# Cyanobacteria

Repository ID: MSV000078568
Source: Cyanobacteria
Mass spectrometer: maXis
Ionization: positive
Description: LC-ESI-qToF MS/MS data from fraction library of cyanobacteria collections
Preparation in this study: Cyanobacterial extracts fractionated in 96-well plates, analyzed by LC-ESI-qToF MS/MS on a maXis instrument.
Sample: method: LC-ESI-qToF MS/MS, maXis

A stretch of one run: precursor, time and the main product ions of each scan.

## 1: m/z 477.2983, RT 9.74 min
{162.1383, 874}, {181.1073, 749}, {183.9931, 660}, {187.1512, 732}, {226.9543, 999}, {236.0889, 964}, {239.1845, 660}, {243.1297, 785},
{254.8129, 767}, {274.0141, 696}, {301.2081, 856}, {320.1529, 928}, {330.1475, 643}, {369.2755, 749}, {387.1486, 928}, {396.4417, 928},
{407.1331, 749}, {445.2699, 999}, {459.0918, 696}, {474.2383, 982}, {475.3442, 732}

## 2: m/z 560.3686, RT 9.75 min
{119.0858, 210}, {123.0583, 178}, {133.0747, 205}, {145.1039, 178}, {151.0762, 223}, {179.0705, 999}, {181.1199, 241}, {197.0805, 838},
{198.0856, 299}, {203.1144, 178}, {208.1316, 201}, {226.9525, 227}, {246.1257, 308}, {257.1020, 223}, {277.1161, 183}, {279.0854, 268},
{280.1659, 187}, {284.6880, 210}, {288.9210, 392}, {312.7988, 205}, {337.1335, 223}, {347.1956, 196}, {349.1713, 192}, {383.6942, 241},
{391.2099, 660}, {433.8241, 192}, {448.2602, 317}, {448.6861, 227}, {451.2358, 214}, {494.3537, 201}, {502.3912, 210}, {503.4017, 201},
{534.1401, 205}, {557.9177, 214}, {558.3682, 383}, {558.5807, 205}

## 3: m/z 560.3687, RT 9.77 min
{103.9797, 220}, {122.0580, 178}, {151.0766, 404}, {161.0634, 272}, {179.0711, 192}, {182.1264, 230}, {197.0814, 305}, {234.1112, 183},
{263.1221, 188}, {278.1475, 211}, {286.3190, 202}, {288.9248, 277}, {294.0933, 216}, {329.2112, 277}, {339.0995, 192}, {382.1208, 225},
{387.4734, 216}, {388.2391, 211}, {389.6586, 178}, {391.1962, 188}, {391.2277, 206}, {391.2828, 183}, {393.8539, 356}, {394.3399, 178},
{424.8875, 220}, {428.2706, 216}, {446.9678, 192}, {449.2659, 202}, {452.2453, 319}, {490.3174, 211}, {494.8583, 202}, {511.2718, 211},
{525.3314, 197}, {557.4272, 356}, {557.4685, 183}, {558.3715, 999}

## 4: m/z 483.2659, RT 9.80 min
{155.1076, 54}, {204.1144, 68}, {238.8985, 65}, {240.2654, 79}, {243.1811, 59}, {251.1630, 59}, {253.1953, 63}, {255.2834, 54},
{256.3013, 65}, {259.2834, 77}, {279.2077, 56}, {288.9202, 54}, {336.8461, 63}, {339.2650, 70}, {343.9292, 57}, {351.2128, 80},
{363.1057, 67}, {370.2094, 71}, {370.3167, 62}, {376.2306, 56}, {384.7090, 67}, {385.2245, 54}, {400.8687, 56}, {441.3102, 56},
{444.8502, 68}, {464.5195, 57}, {465.4165, 80}, {467.3679, 54}, {480.3348, 53}, {480.5514, 999}, {481.2735, 107}, {481.5515, 500}

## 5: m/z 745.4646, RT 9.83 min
{150.0656, 269}, {151.1109, 247}, {177.0859, 650}, {177.1520, 290}, {224.1584, 306}, {243.1473, 290}, {259.1844, 645}, {283.2433, 258},
{297.1876, 451}, {311.2001, 414}, {314.2093, 269}, {329.2114, 371}, {345.2051, 398}, {409.3455, 258}, {413.2693, 886}, {423.3047, 253},
{427.3002, 263}, {439.2404, 403}, {465.3344, 285}, {479.3934, 258}, {491.3530, 376}, {494.3716, 247}, {513.3167, 290}, {523.3685, 269},
{529.3707, 301}, {551.3698, 381}, {604.4709, 274}, {677.2515, 258}, {679.8073, 247}, {685.4763, 623}, {686.4695, 489}, {693.3512, 253},
{709.3048, 247}, {709.3807, 999}, {715.5146, 312}, {730.3914, 274}

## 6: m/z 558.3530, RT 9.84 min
{158.9534, 453}, {169.0867, 474}, {178.1227, 360}, {179.0722, 371}, {181.1181, 607}, {184.8929, 639}, {190.1254, 453}, {201.0747, 463},
{213.1608, 381}, {218.9148, 371}, {226.9529, 402}, {235.1694, 381}, {263.1790, 391}, {269.1893, 391}, {306.2167, 360}, {307.8627, 422},
{334.1314, 463}, {336.1597, 360}, {347.3333, 381}, {348.2204, 432}, {360.2632, 474}, {386.2369, 391}, {391.1967, 515}, {392.2209, 371},
{418.2233, 422}, {420.8690, 402}, {441.3854, 391}, {446.2466, 999}, {446.9305, 453}, {493.7306, 463}, {494.3942, 432}, {503.4408, 484},
{537.2687, 412}, {538.3765, 371}, {543.4172, 371}, {552.0156, 402}

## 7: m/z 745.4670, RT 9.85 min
{107.0834, 300}, {147.1144, 288}, {156.9996, 343}, {161.0732, 300}, {161.1338, 319}, {173.0958, 374}, {175.1047, 288}, {177.0944, 417},
{214.1325, 288}, {249.1633, 282}, {267.1653, 282}, {270.9850, 386}, {278.1479, 294}, {292.1514, 300}, {295.1766, 306}, {313.2095, 490},
{327.2465, 313}, {341.1960, 313}, {343.2357, 337}, {345.2038, 282}, {351.2688, 306}, {379.2170, 466}, {379.8992, 355}, {387.2819, 306},
{413.2648, 460}, {416.2556, 306}, {479.3492, 319}, {561.4322, 288}, {650.8643, 282}, {681.3797, 288}, {686.4746, 404}, {709.3820, 999},
{710.3621, 331}, {711.3727, 282}, {715.5323, 288}, {743.4994, 300}

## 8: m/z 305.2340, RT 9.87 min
{158.9632, 418}, {209.0141, 523}, {223.9374, 442}, {230.8884, 697}, {232.0450, 500}, {243.2105, 604}, {258.1435, 407}, {260.8816, 999},
{269.1401, 535}, {295.2584, 418}, {303.1456, 476}

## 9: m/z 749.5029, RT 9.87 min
{135.0057, 100}, {145.0992, 132}, {177.0887, 128}, {236.1407, 106}, {246.1570, 102}, {247.1635, 126}, {259.1663, 142}, {260.1267, 132},
{277.1441, 114}, {302.2473, 112}, {327.2398, 106}, {344.1836, 126}, {345.2134, 176}, {381.2733, 138}, {397.3066, 126}, {398.3777, 104},
{409.2721, 120}, {413.2682, 190}, {414.2724, 102}, {427.3033, 140}, {447.3298, 176}, {464.2660, 102}, {467.3889, 108}, {515.3743, 166},
{561.4257, 122}, {617.8079, 102}, {635.4563, 140}, {687.4628, 112}, {709.3807, 999}, {710.3778, 276}, {711.3790, 591}, {712.3776, 126},
{745.4945, 272}, {746.4930, 168}, {746.8253, 196}, {747.5693, 276}

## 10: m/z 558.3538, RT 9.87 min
{115.1167, 321}, {173.1008, 327}, {181.1321, 351}, {189.1112, 285}, {190.1214, 430}, {193.0536, 254}, {198.1109, 285}, {203.1485, 278},
{207.1021, 254}, {208.1345, 515}, {211.1083, 291}, {217.1953, 285}, {220.9276, 285}, {236.1298, 418}, {254.1333, 272}, {254.1618, 303},
{276.1199, 291}, {290.1373, 248}, {311.2065, 303}, {336.1339, 466}, {336.9408, 260}, {357.1417, 291}, {370.2052, 339}, {388.2495, 527},
{389.2486, 388}, {407.2091, 254}, {424.9164, 278}, {444.8917, 272}, {446.2442, 999}, {447.2442, 388}, {447.9825, 297}, {448.2660, 551},
{478.3601, 272}, {498.3564, 248}, {500.3706, 285}, {522.1342, 291}

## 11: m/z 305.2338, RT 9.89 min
{95.0844, 609}, {135.1201, 542}, {138.9258, 694}, {147.1128, 609}, {153.0890, 745}, {158.0437, 796}, {201.0407, 728}, {212.9776, 796},
{216.8699, 593}, {216.9021, 661}, {234.0138, 694}, {243.1468, 948}, {251.1293, 999}, {261.9049, 745}, {294.1890, 694}, {300.2622, 931},
{302.7332, 965}

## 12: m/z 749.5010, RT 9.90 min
{177.0891, 173}, {178.1066, 201}, {226.9512, 406}, {243.1772, 190}, {257.1573, 180}, {285.1820, 248}, {296.1209, 187}, {327.2320, 205},
{327.8838, 176}, {328.2272, 176}, {341.2545, 180}, {368.1708, 226}, {395.2536, 212}, {410.2753, 277}, {411.2030, 248}, {413.2605, 180},
{416.2309, 190}, {429.2475, 187}, {431.0885, 190}, {441.2930, 183}, {463.3231, 187}, {466.5288, 180}, {477.3185, 395}, {499.3581, 183},
{519.3275, 180}, {521.3932, 226}, {661.0534, 183}, {693.3448, 252}, {706.6713, 187}, {709.3792, 981}, {710.3874, 726}, {711.3837, 999},
{712.3883, 402}, {746.5042, 252}, {747.5139, 180}, {747.5715, 345}

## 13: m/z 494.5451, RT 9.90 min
{106.9804, 410}, {127.0825, 484}, {156.9496, 547}, {173.1271, 536}, {189.1304, 442}, {211.1054, 631}, {218.0145, 484}, {219.1709, 536},
{226.9518, 999}, {227.0130, 431}, {245.1620, 399}, {270.3222, 431}, {285.2156, 452}, {288.9246, 421}, {301.0491, 389}, {340.1854, 452},
{352.2876, 589}, {362.9220, 652}, {363.3254, 442}, {367.1061, 399}, {377.8224, 452}, {380.4499, 452}, {386.1974, 494}, {396.9568, 473},
{408.7891, 389}, {432.3043, 557}, {435.2473, 473}, {436.3733, 631}, {445.4124, 473}, {451.2025, 431}, {477.5073, 473}, {490.5468, 505},
{491.2744, 399}, {491.3847, 631}, {492.3646, 442}, {492.5484, 494}

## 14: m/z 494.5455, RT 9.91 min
{56.0352, 313}, {149.0964, 390}, {158.9657, 491}, {187.1402, 415}, {217.1395, 390}, {226.9526, 889}, {229.1346, 305}, {230.8974, 330},
{232.9311, 313}, {236.2140, 440}, {242.0802, 313}, {242.2940, 322}, {263.8506, 381}, {265.1129, 356}, {267.3049, 305}, {270.3088, 584},
{271.3124, 415}, {288.9254, 999}, {311.2379, 305}, {323.9636, 381}, {345.1885, 432}, {349.8597, 423}, {353.1583, 347}, {356.9160, 322},
{362.9540, 390}, {378.8133, 373}, {430.2086, 449}, {441.7905, 313}, {447.2161, 339}, {465.7981, 322}, {471.7983, 330}, {479.2353, 313},
{481.7394, 330}, {491.2168, 339}, {492.5508, 838}, {492.8989, 313}

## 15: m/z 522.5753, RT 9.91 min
{50.0622, 837}, {153.0618, 588}, {156.1055, 749}, {184.8890, 999}, {216.9402, 823}, {223.1369, 632}, {254.8857, 588}, {270.3170, 485},
{288.9316, 705}, {297.1937, 734}, {315.2783, 514}, {318.8755, 661}, {320.8695, 661}, {346.9658, 602}, {389.8532, 573}, {405.8406, 617},
{407.0122, 558}, {413.2691, 646}, {436.6600, 617}, {446.8163, 720}, {491.5698, 573}, {520.5784, 881}, {520.6503, 529}

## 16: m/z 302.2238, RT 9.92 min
{53.0095, 822}, {163.0721, 822}, {164.1541, 999}, {176.1648, 901}, {202.8719, 686}, {203.8782, 901}, {219.2180, 921}, {229.1617, 862},
{237.2215, 764}, {283.2743, 607}, {289.7000, 862}, {300.3171, 509}

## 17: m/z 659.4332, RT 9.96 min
{140.9531, 467}, {141.0004, 411}, {158.9710, 392}, {223.0897, 458}, {245.1654, 392}, {263.1565, 383}, {269.1519, 523}, {270.1438, 495},
{278.1380, 411}, {302.2213, 458}, {305.1451, 476}, {306.1959, 485}, {330.1839, 430}, {333.1396, 495}, {334.1330, 953}, {335.1425, 467},
{351.1421, 383}, {353.2086, 401}, {357.2530, 738}, {381.2675, 588}, {410.2154, 430}, {417.2713, 999}, {418.2701, 392}, {435.2330, 458},
{443.3190, 700}, {451.3088, 523}, {466.3274, 401}, {476.9036, 485}, {523.8508, 420}, {530.9582, 392}, {547.3377, 383}, {599.4383, 691},
{600.4608, 401}, {622.5769, 401}, {655.4526, 430}, {657.5341, 467}

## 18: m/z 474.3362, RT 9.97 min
{97.0665, 675}, {107.0526, 412}, {115.1361, 359}, {125.0603, 657}, {135.0465, 350}, {153.0567, 403}, {155.0581, 315}, {171.0641, 885},
{172.0761, 403}, {187.0833, 500}, {188.9856, 377}, {193.0442, 412}, {197.0816, 368}, {201.0889, 421}, {217.0989, 438}, {220.2450, 342},
{230.9945, 324}, {249.0700, 973}, {277.2690, 421}, {299.6870, 412}, {302.1486, 324}, {305.1729, 315}, {315.7597, 491}, {336.9284, 675},
{358.2037, 412}, {360.2293, 315}, {362.2314, 613}, {363.2349, 324}, {366.1911, 464}, {374.2568, 359}, {451.4018, 429}, {458.7469, 342},
{462.2276, 377}, {471.3308, 315}, {472.2470, 438}, {472.3356, 999}

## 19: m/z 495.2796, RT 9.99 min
{108.0806, 299}, {116.9693, 286}, {158.9632, 363}, {159.0363, 293}, {206.9737, 286}, {226.9534, 579}, {227.0280, 261}, {228.9604, 236},
{229.9643, 299}, {242.2797, 274}, {242.9672, 229}, {254.1363, 229}, {255.1628, 293}, {268.3119, 439}, {268.9597, 522}, {270.9525, 236},
{271.2769, 248}, {271.3163, 267}, {288.9187, 274}, {288.9762, 242}, {298.1593, 261}, {300.6975, 267}, {354.1360, 261}, {359.0971, 305},
{362.9241, 242}, {380.3652, 261}, {401.0883, 236}, {413.2685, 254}, {414.2715, 999}, {423.2245, 325}, {451.3344, 248}, {453.7874, 248},
{488.9268, 369}, {492.5500, 242}, {493.2710, 254}, {493.5896, 248}

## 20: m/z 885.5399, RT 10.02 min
{226.9489, 39}, {362.9285, 29}, {413.2660, 360}, {414.2680, 130}, {415.2669, 22}, {430.9184, 29}, {494.5662, 268}, {495.3006, 999},
{495.5672, 139}, {496.3051, 295}, {496.5703, 39}, {497.3052, 38}, {883.5632, 30}

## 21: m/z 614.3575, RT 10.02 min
{149.0225, 729}, {150.0266, 367}, {158.9629, 436}, {195.9936, 310}, {202.9788, 373}, {204.9999, 379}, {226.9508, 878}, {249.0451, 712},
{260.0602, 379}, {263.0586, 488}, {265.0437, 350}, {291.0871, 672}, {294.0890, 419}, {295.0334, 339}, {300.9961, 741}, {302.9953, 517},
{316.1252, 574}, {317.1194, 505}, {319.0142, 402}, {321.0070, 654}, {328.9741, 402}, {344.9984, 861}, {363.1956, 425}, {373.1913, 327},
{374.1916, 333}, {391.2866, 689}, {413.2715, 396}, {414.2666, 373}, {428.7581, 408}, {457.1110, 999}, {459.1216, 396}, {460.1281, 390},
{519.1166, 454}, {569.2303, 614}, {571.2433, 385}, {611.4270, 517}

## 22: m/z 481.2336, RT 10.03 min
{159.1165, 26}, {197.0816, 22}, {226.1471, 22}, {228.2651, 38}, {233.2596, 30}, {239.0985, 21}, {247.1357, 25}, {257.2972, 23},
{301.1421, 22}, {311.0067, 20}, {334.2323, 23}, {348.1462, 25}, {356.7849, 22}, {365.2023, 24}, {366.2224, 29}, {381.9931, 23},
{394.2730, 34}, {396.2676, 23}, {397.2508, 20}, {410.6871, 29}, {412.2374, 27}, {413.0257, 20}, {413.2078, 22}, {413.2653, 999},
{414.1671, 25}, {414.2688, 215}, {415.2752, 114}, {416.2841, 24}, {428.0736, 22}, {445.2786, 23}, {448.3328, 22}, {461.3551, 22},
{464.5111, 27}, {465.5540, 25}, {478.3196, 57}, {479.3334, 83}

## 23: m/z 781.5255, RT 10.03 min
{171.0048, 26}, {226.9522, 22}, {301.1444, 63}, {391.2817, 636}, {392.2860, 189}, {393.2867, 49}, {394.2885, 26}, {413.2662, 999},
{414.2701, 207}, {415.2726, 29}

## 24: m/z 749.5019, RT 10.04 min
{158.9636, 50}, {161.0631, 20}, {184.8902, 24}, {205.1251, 21}, {226.9522, 34}, {261.1194, 23}, {294.9477, 27}, {301.1419, 65},
{345.2014, 24}, {360.3244, 33}, {362.9268, 22}, {413.2675, 999}, {413.3209, 24}, {414.2683, 319}, {415.2682, 75}, {454.2928, 20},
{481.3166, 23}, {635.4400, 25}, {709.3792, 129}, {710.3801, 93}, {711.3746, 100}, {712.3854, 34}, {747.4805, 39}, {747.5794, 24}

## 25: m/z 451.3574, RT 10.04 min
{171.0048, 26}, {195.0083, 24}, {210.1122, 24}, {228.1238, 24}, {301.1400, 28}, {413.0905, 20}, {413.2683, 999}, {414.2719, 147},
{431.2764, 23}, {449.3617, 26}

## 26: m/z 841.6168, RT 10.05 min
{125.0580, 132}, {159.0839, 120}, {189.0184, 107}, {220.9574, 111}, {222.9890, 100}, {226.7521, 100}, {226.9564, 234}, {227.9525, 104},
{230.9461, 107}, {263.1371, 116}, {268.1357, 120}, {269.1143, 120}, {279.0893, 182}, {294.9426, 102}, {363.0186, 129}, {397.7825, 134},
{413.2642, 999}, {414.2320, 104}, {414.2680, 497}, {421.1182, 107}, {451.3764, 583}, {452.3779, 397}, {453.3811, 102}, {472.3446, 157},
{473.3342, 102}, {474.3556, 177}, {475.3544, 100}, {477.3155, 279}, {478.3196, 104}, {509.3169, 116}, {569.4102, 104}, {577.3643, 102},
{587.4604, 109}, {634.8885, 143}, {637.5288, 109}, {662.3956, 136}

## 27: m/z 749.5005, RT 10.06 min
{107.0690, 37}, {115.0528, 41}, {133.0634, 40}, {148.1092, 40}, {177.0909, 82}, {226.9533, 62}, {229.1178, 38}, {243.1377, 57},
{251.0843, 43}, {254.8416, 40}, {261.1497, 70}, {277.1255, 40}, {288.9219, 64}, {295.1562, 54}, {301.1412, 95}, {301.2325, 38},
{355.2678, 48}, {360.1461, 40}, {362.9241, 38}, {363.4093, 47}, {365.2518, 44}, {371.2480, 43}, {381.2737, 39}, {413.1632, 51},
{413.2665, 999}, {414.2670, 185}, {556.4247, 43}, {565.3710, 40}, {693.3484, 45}, {709.3842, 392}, {710.3873, 205}, {711.3847, 261},
{712.3763, 126}, {745.4969, 39}, {747.5139, 40}, {747.5674, 119}

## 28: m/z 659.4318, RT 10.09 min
{158.9640, 463}, {159.0787, 349}, {178.0826, 365}, {181.1072, 406}, {202.1230, 374}, {218.1115, 390}, {226.9586, 390}, {227.1326, 357},
{229.1437, 374}, {230.1178, 503}, {256.1329, 398}, {263.2982, 349}, {274.1404, 674}, {274.1688, 374}, {288.9215, 609}, {292.1578, 999},
{306.8924, 406}, {314.1402, 398}, {320.8582, 422}, {332.2336, 357}, {337.2624, 357}, {386.8548, 406}, {397.2384, 487}, {404.2266, 414},
{426.2590, 617}, {427.2581, 422}, {438.2754, 406}, {465.3516, 349}, {486.2853, 536}, {487.4352, 382}, {538.3859, 512}, {546.3005, 706},
{550.7485, 374}, {559.2586, 357}, {560.4642, 365}, {598.4070, 812}

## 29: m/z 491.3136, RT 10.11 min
{140.1765, 72}, {149.0575, 70}, {167.0695, 110}, {168.0735, 62}, {169.0968, 63}, {181.0964, 83}, {210.1348, 72}, {216.9225, 65},
{220.9363, 88}, {237.1199, 72}, {239.1473, 72}, {268.9538, 92}, {270.3121, 128}, {327.1524, 68}, {353.1245, 63}, {359.4282, 63},
{391.2906, 70}, {391.3260, 68}, {392.2863, 97}, {402.3118, 65}, {412.3174, 65}, {413.2691, 999}, {414.2660, 133}, {417.2463, 63},
{424.8915, 67}, {431.3113, 102}, {434.4916, 70}, {460.2989, 67}, {471.2734, 80}, {471.7921, 73}, {473.3211, 108}, {488.3361, 82},
{488.8317, 63}, {489.3541, 98}

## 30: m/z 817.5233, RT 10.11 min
{158.9629, 100}, {191.1033, 65}, {193.0866, 81}, {226.9524, 126}, {242.9449, 118}, {246.1506, 72}, {259.1324, 79}, {282.2886, 93},
{298.9185, 67}, {301.1388, 133}, {302.1426, 128}, {303.2664, 65}, {311.3011, 65}, {313.1755, 77}, {362.9244, 72}, {412.6690, 104},
{413.2640, 708}, {414.2687, 327}, {416.2817, 91}, {424.4986, 67}, {425.2485, 67}, {427.2784, 683}, {428.2850, 283}, {429.2434, 999},
{430.2434, 269}, {430.9297, 67}, {431.2415, 235}, {454.3106, 72}, {456.8424, 102}, {476.4290, 75}, {514.8917, 67}, {667.6859, 74},
{692.8350, 82}, {753.5429, 67}, {771.5145, 65}, {791.2304, 70}

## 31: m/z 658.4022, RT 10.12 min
{193.0039, 106}, {217.1045, 119}, {219.1358, 211}, {228.1381, 359}, {229.1367, 112}, {230.1511, 194}, {246.1488, 463}, {247.1514, 106},
{257.1278, 97}, {269.1602, 133}, {274.1456, 999}, {275.1456, 128}, {292.1554, 638}, {292.1955, 131}, {293.1578, 151}, {310.1644, 279},
{314.1390, 177}, {315.1407, 102}, {322.8221, 97}, {374.1565, 124}, {413.2662, 134}, {425.2489, 174}, {426.2625, 126}, {460.2567, 104},
{486.2816, 575}, {487.2846, 174}, {521.0071, 99}, {538.3839, 203}, {539.4184, 123}, {546.3028, 364}, {547.2916, 136}, {592.8018, 111},
{598.4039, 460}, {599.4138, 136}, {655.4847, 109}, {656.4783, 99}

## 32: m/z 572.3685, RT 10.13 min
{109.0655, 236}, {124.1114, 285}, {142.0752, 236}, {147.0380, 202}, {158.9685, 241}, {173.1009, 226}, {173.8664, 212}, {175.1154, 404},
{193.1256, 261}, {197.9710, 197}, {200.9505, 202}, {202.1230, 876}, {203.1244, 197}, {209.1379, 285}, {220.1312, 645}, {230.1151, 733},
{235.1357, 217}, {246.1571, 246}, {248.1346, 896}, {249.1406, 300}, {250.1294, 271}, {266.1425, 517}, {288.1170, 601}, {288.1475, 217},
{289.1201, 320}, {317.1724, 827}, {348.1448, 399}, {400.2416, 999}, {400.8685, 236}, {401.2475, 482}, {413.2697, 217}, {422.8473, 202},
{460.2610, 955}, {462.2956, 251}, {488.2838, 212}, {512.3685, 817}

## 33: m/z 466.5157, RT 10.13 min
{123.1224, 528}, {145.9948, 425}, {150.0921, 425}, {161.1337, 620}, {184.8873, 655}, {200.2007, 517}, {214.2547, 540}, {226.9467, 816},
{228.9630, 528}, {242.2787, 459}, {243.2861, 413}, {271.0766, 597}, {311.1293, 482}, {317.1118, 413}, {343.8847, 620}, {360.6559, 425},
{391.2802, 597}, {394.3204, 459}, {420.3381, 459}, {422.3195, 574}, {427.2825, 999}, {428.2998, 459}, {463.3228, 517}, {464.3091, 425},
{464.4549, 402}

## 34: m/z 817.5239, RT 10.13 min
{158.9658, 75}, {160.1726, 103}, {195.2139, 96}, {197.0815, 85}, {226.8778, 82}, {226.9520, 133}, {230.2870, 73}, {235.0960, 76},
{268.9900, 73}, {279.0779, 83}, {301.1375, 138}, {303.1489, 76}, {304.2380, 82}, {336.0793, 101}, {362.9425, 76}, {372.1878, 90},
{379.2243, 85}, {391.2800, 71}, {413.2647, 999}, {414.2719, 108}, {415.2703, 83}, {416.2757, 73}, {425.2711, 121}, {427.2834, 600},
{428.2874, 185}, {429.2402, 623}, {430.2459, 288}, {430.9091, 106}, {432.2506, 89}, {611.9058, 75}, {666.4221, 73}, {677.8718, 76},
{735.4819, 85}, {772.5491, 105}, {815.0385, 75}, {815.0878, 83}

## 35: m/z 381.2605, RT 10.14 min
{119.0881, 699}, {130.0455, 749}, {171.1165, 583}, {199.1460, 999}, {231.1274, 915}, {243.9295, 649}, {247.1042, 583}, {251.1786, 783},
{269.2186, 849}, {293.0773, 783}, {305.2491, 649}, {321.0937, 633}, {331.7260, 649}, {347.1848, 649}, {355.6690, 649}, {355.7178, 699},
{362.2414, 799}

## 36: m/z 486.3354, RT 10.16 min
{112.0750, 453}, {151.0740, 310}, {215.1764, 344}, {216.9288, 277}, {220.1357, 344}, {226.9528, 302}, {240.8466, 361}, {241.2637, 353},
{248.1316, 302}, {256.1172, 520}, {262.1061, 646}, {263.1286, 378}, {353.0952, 344}, {354.2105, 394}, {374.2307, 999}, {375.2221, 260},
{382.1835, 302}, {391.2899, 252}, {401.1636, 369}, {413.2643, 294}, {422.8884, 327}, {438.2591, 361}, {438.3382, 310}, {461.8595, 319},
{469.8408, 420}, {483.5349, 420}, {484.5354, 336}

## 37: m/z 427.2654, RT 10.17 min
{87.9105, 269}, {117.9399, 337}, {158.9649, 489}, {176.8527, 255}, {198.9413, 310}, {219.1065, 262}, {220.9398, 248}, {226.9514, 999},
{239.2402, 337}, {297.1120, 276}, {315.1518, 248}, {327.9745, 276}, {373.3478, 351}, {378.0049, 365}, {378.8644, 331}, {384.4127, 241},
{424.4540, 241}, {424.4910, 269}, {425.4853, 255}

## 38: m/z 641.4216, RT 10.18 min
{133.1140, 163}, {148.0753, 121}, {153.0540, 243}, {171.0671, 295}, {179.1043, 135}, {201.0862, 146}, {205.1683, 345}, {206.1184, 121},
{235.1344, 218}, {237.1576, 124}, {270.2224, 124}, {283.2695, 163}, {284.2775, 121}, {292.1448, 135}, {301.1532, 149}, {311.2983, 141},
{317.1836, 331}, {318.1833, 207}, {335.1913, 135}, {342.7973, 138}, {361.2198, 141}, {366.1966, 127}, {380.9048, 160}, {388.2479, 135},
{391.2798, 193}, {398.8791, 144}, {417.2972, 144}, {477.3188, 999}, {478.3242, 414}, {512.3738, 160}, {554.1035, 135}, {565.3240, 157},
{565.9962, 124}, {572.3918, 304}, {582.4094, 127}, {639.3999, 155}

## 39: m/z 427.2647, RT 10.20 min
{82.0114, 91}, {90.9766, 84}, {109.1021, 120}, {127.1140, 108}, {149.0212, 89}, {158.9661, 202}, {169.0039, 122}, {171.8542, 101},
{226.9537, 999}, {229.1920, 91}, {284.8092, 106}, {288.9179, 89}, {289.9240, 110}, {294.9427, 129}, {311.2804, 99}, {315.1586, 106},
{329.1646, 82}, {343.2060, 101}, {357.1682, 101}, {362.9273, 145}, {374.6724, 120}, {386.2367, 148}, {403.6788, 87}, {412.3745, 106},
{412.9041, 106}, {424.3917, 106}, {424.4496, 242}, {424.4844, 169}, {425.2560, 106}, {425.2879, 174}, {425.3315, 110}, {425.4617, 174},
{425.4941, 235}

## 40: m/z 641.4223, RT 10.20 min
{125.0580, 194}, {149.1063, 173}, {153.0546, 180}, {158.9684, 166}, {173.0643, 332}, {205.1679, 289}, {219.1740, 155}, {222.9795, 215},
{249.1106, 222}, {249.2017, 201}, {253.1445, 159}, {297.1734, 159}, {301.2184, 205}, {317.1877, 279}, {318.1954, 177}, {335.1910, 311},
{388.2542, 184}, {392.2641, 152}, {417.3005, 226}, {417.3729, 162}, {427.2891, 177}, {438.8716, 152}, {441.8788, 162}, {442.3642, 166},
{461.2949, 152}, {472.2664, 159}, {477.2640, 201}, {477.3177, 999}, {478.3162, 653}, {505.9086, 155}, {507.1404, 170}, {529.3257, 293},
{572.3906, 346}, {573.3953, 180}, {579.3663, 226}, {639.4011, 166}
